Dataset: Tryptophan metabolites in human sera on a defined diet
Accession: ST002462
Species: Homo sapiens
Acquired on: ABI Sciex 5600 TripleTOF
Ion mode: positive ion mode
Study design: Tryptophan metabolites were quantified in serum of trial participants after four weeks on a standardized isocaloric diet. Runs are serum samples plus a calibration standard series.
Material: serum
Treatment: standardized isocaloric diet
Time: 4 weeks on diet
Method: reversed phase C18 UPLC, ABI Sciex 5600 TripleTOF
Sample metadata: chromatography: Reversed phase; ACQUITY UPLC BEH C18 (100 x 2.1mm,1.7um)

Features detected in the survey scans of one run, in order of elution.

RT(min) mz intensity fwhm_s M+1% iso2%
8.36 230.127 7.4e1 16 - -
8.40 278.205 3.1e2 14 - -
8.40 188.087 1.1e2 21 - -
8.43 249.139 7.5e2 11 - -
8.43 352.355 6.6e2 92 35 -
8.43 449.330 6.2e2 11 - -
8.43 195.933 5.8e2 46 - -
8.43 191.127 3.7e2 11 - -
8.43 336.149 3.5e2 14 - -
8.43 234.008 3.0e2 11 - -
8.43 383.341 2.8e2 41 - -
8.43 327.120 2.7e2 18 - -
8.43 163.127 2.6e2 11 - -
8.43 370.401 2.6e2 18 - -
8.43 263.157 2.2e2 16 - -
8.43 349.225 2.0e2 14 - -
8.43 367.344 1.5e2 23 - -
8.43 127.051 1.5e2 51 - -
8.43 314.187 1.4e2 14 - -
8.43 392.336 1.3e2 34 - -
8.43 279.155 1.3e2 39 - -
8.43 134.084 1.2e2 41 - -
8.43 146.946 9.6e1 23 - -
8.43 175.132 7.2e1 14 - -
8.43 135.093 6.7e1 18 - -
8.43 143.949 6.0e1 18 - -
8.47 365.286 7.3e2 16 - -
8.47 255.150 3.9e2 16 - -
8.47 309.264 3.0e2 9 - -
8.47 141.002 2.3e2 74 - -
8.47 226.111 1.8e2 14 - -
8.47 129.080 1.6e2 25 - -
8.47 144.080 1.4e2 18 - -
8.47 413.316 1.2e2 18 - -
8.47 351.348 1.1e2 44 - -
8.47 225.284 8.8e1 30 - -
8.47 130.098 7.4e1 32 - -
8.51 203.071 5.9e2 14 - -
8.51 130.062 4.4e2 14 - -
8.51 136.074 4.4e2 44 - -
8.51 211.118 4.0e2 14 - -
8.51 217.981 2.8e2 9 - -
8.51 139.089 2.8e2 11 - -
8.51 111.090 1.6e2 39 - -
8.51 196.117 1.6e2 18 - -
8.51 102.963 1.5e2 11 - -
8.51 94.073 1.4e2 94 - -
8.51 199.152 1.1e2 28 - -
8.51 186.134 1.0e2 25 - -
8.55 97.073 3.9e2 7 - -
8.55 277.174 1.4e2 34 - -
8.55 307.188 1.0e2 30 - -
8.55 144.010 1.0e2 34 - -
8.55 176.994 8.0e1 23 - -
8.59 255.187 5.2e2 14 - -
8.59 493.362 4.9e2 12 - -
8.59 173.096 3.6e2 25 - -
8.59 159.979 3.3e2 85 - -
8.59 279.126 3.0e2 34 - -
8.59 236.193 2.6e2 55 - -
8.59 207.123 2.2e2 21 - -
8.59 381.325 2.2e2 30 - -
8.59 371.360 2.1e2 11 - -
8.59 201.134 1.9e2 30 - -
8.59 126.067 1.9e2 21 - -
8.59 165.109 1.8e2 23 - -
8.59 167.934 1.7e2 87 - -
8.59 277.137 1.6e2 23 - -
8.59 99.957 1.6e2 18 - -
8.59 239.264 1.5e2 30 - -
8.59 275.921 1.4e2 76 - -
8.59 393.344 1.4e2 44 - -
8.59 125.977 1.4e2 46 - -
8.59 185.111 1.3e2 46 - -
8.59 200.098 1.3e2 30 - -
8.59 221.178 1.2e2 53 - -
8.59 135.130 1.1e2 21 - -
8.59 111.972 1.1e2 14 - -
8.59 166.102 1.1e2 21 - -
8.59 281.173 1.0e2 18 - -
8.59 115.950 9.6e1 83 - -
8.59 268.135 8.9e1 23 - -
8.63 180.007 3.5e2 7 - -
8.66 268.320 9.8e2 14 - -
8.66 215.083 7.9e2 9 - -
8.66 193.143 6.3e2 16 - -
8.66 135.093 6.1e2 7 - -
8.66 143.119 5.9e2 11 - -
8.66 153.106 4.9e2 12 - -
8.66 107.095 4.2e2 7 - -
8.66 198.055 2.8e2 11 - -
8.70 195.159 6.8e2 11 - -
8.70 223.160 1.4e2 21 - -
8.70 286.234 1.2e2 21 - -
8.74 127.123 9.0e2 9 - -
8.74 183.156 6.9e2 14 - -
8.74 185.137 6.9e2 11 - -
8.74 225.134 5.0e2 11 - -
8.74 155.122 4.4e2 14 - -
8.74 195.121 4.4e2 14 - -
8.74 375.282 2.2e2 23 - -
8.74 163.128 9.7e1 39 - -
8.74 188.074 8.9e1 28 - -
8.78 283.186 7.6e1 11 - -
8.82 97.109 9.8e2 7 - -
8.82 295.186 6.6e2 16 - -
8.82 107.095 3.8e2 9 - -
8.82 318.265 1.6e2 21 - -
8.82 225.173 1.1e2 11 - -
8.86 229.063 1.9e2 9 - -
8.86 126.982 1.2e2 25 - -
8.89 271.236 9.0e2 12 - -
8.89 315.217 6.1e2 16 - -
8.89 97.973 3.6e2 9 - -
8.89 151.127 2.0e2 18 - -
8.89 256.188 1.2e2 14 - -
8.89 270.310 1.1e2 16 - -
8.93 169.140 2.1e2 12 - -
8.93 297.204 1.6e2 14 - -
8.93 397.330 1.4e2 21 - -
8.93 359.219 1.3e2 25 - -
8.93 221.175 9.4e1 18 - -
8.97 219.924 7.5e1 14 - -
8.97 100.941 6.5e1 53 - -
9.01 147.130 3.3e2 11 - -
9.01 172.151 3.1e2 23 - -
9.01 293.171 3.0e2 64 - -
9.01 94.973 2.2e2 78 - -
9.01 262.888 2.0e2 16 - -
9.01 239.154 2.0e2 18 - -
9.01 183.124 1.8e2 16 - -
9.01 171.098 1.8e2 11 - -
9.01 218.134 1.8e2 21 - -
9.01 109.110 1.8e2 51 - -
9.01 135.958 1.7e2 16 - -
9.01 93.077 1.5e2 14 - -
9.01 271.295 1.3e2 28 - -
9.01 154.981 1.2e2 21 - -
9.01 105.964 1.2e2 16 - -
9.01 225.984 1.1e2 12 - -
9.01 127.088 1.1e2 16 - -
9.01 111.054 7.3e1 30 - -
9.01 275.194 7.2e1 14 - -
9.01 84.951 7.0e1 9 - -
9.01 102.963 6.6e1 25 - -
9.01 98.068 6.4e1 16 - -
9.05 139.125 7.6e2 9 - -
9.05 165.145 4.8e2 11 - -
9.05 221.141 1.8e2 51 - -
9.05 121.112 1.7e2 14 - -
9.05 151.091 1.3e2 18 - -
9.05 109.075 1.1e2 25 - -
9.05 137.108 8.3e1 39 - -
9.05 208.157 6.9e1 16 - -
9.05 144.010 6.1e1 23 - -
9.09 253.171 1.1e3 11 - -
9.09 240.184 4.8e2 9 - -
9.09 213.173 3.9e2 18 - -
9.09 279.155 3.6e2 14 - -
9.09 118.097 3.5e2 55 - -
9.09 419.314 3.3e2 18 - -
9.09 123.092 2.2e2 23 - -
9.09 280.190 2.1e2 18 - -
9.09 130.099 1.8e2 32 - -
9.09 195.119 1.7e2 21 - -
9.09 85.073 1.5e2 9 - -
9.09 212.906 1.5e2 16 - -
9.09 167.125 1.4e2 18 - -
9.09 155.018 1.4e2 113 - -
9.09 101.067 1.1e2 21 - -
9.09 215.996 1.1e2 44 - -
9.09 200.095 1.1e2 18 - -
9.09 140.002 1.0e2 37 - -
9.09 161.111 9.5e1 23 - -
9.09 118.948 9.5e1 16 - -
9.09 108.970 7.8e1 14 - -
9.09 83.946 7.2e1 67 - -
9.12 315.173 7.0e2 9 - -
9.12 237.175 3.8e2 9 - -
9.12 56.968 1.6e2 55 - -
9.12 370.401 9.1e1 32 - -
9.12 270.313 8.4e1 18 - -
9.12 185.113 8.1e1 44 - -
9.12 363.120 7.1e1 37 - -
9.12 143.048 7.0e1 28 - -
9.16 186.976 4.7e2 57 - -
9.16 341.200 3.6e2 9 - -
9.16 195.143 3.5e2 18 - -
9.16 252.129 3.3e2 14 - -
9.16 187.078 2.8e2 46 - -
9.16 279.192 2.2e2 18 - -
9.16 110.971 1.9e2 28 - -
9.16 199.118 1.9e2 23 - -
9.16 142.102 1.8e2 14 - -
9.16 351.348 1.8e2 11 - -
9.16 261.160 1.5e2 16 - -
9.16 267.151 1.4e2 11 - -
9.16 107.959 1.2e2 51 - -
9.16 183.096 7.6e1 34 - -
9.20 119.096 8.2e2 9 - -
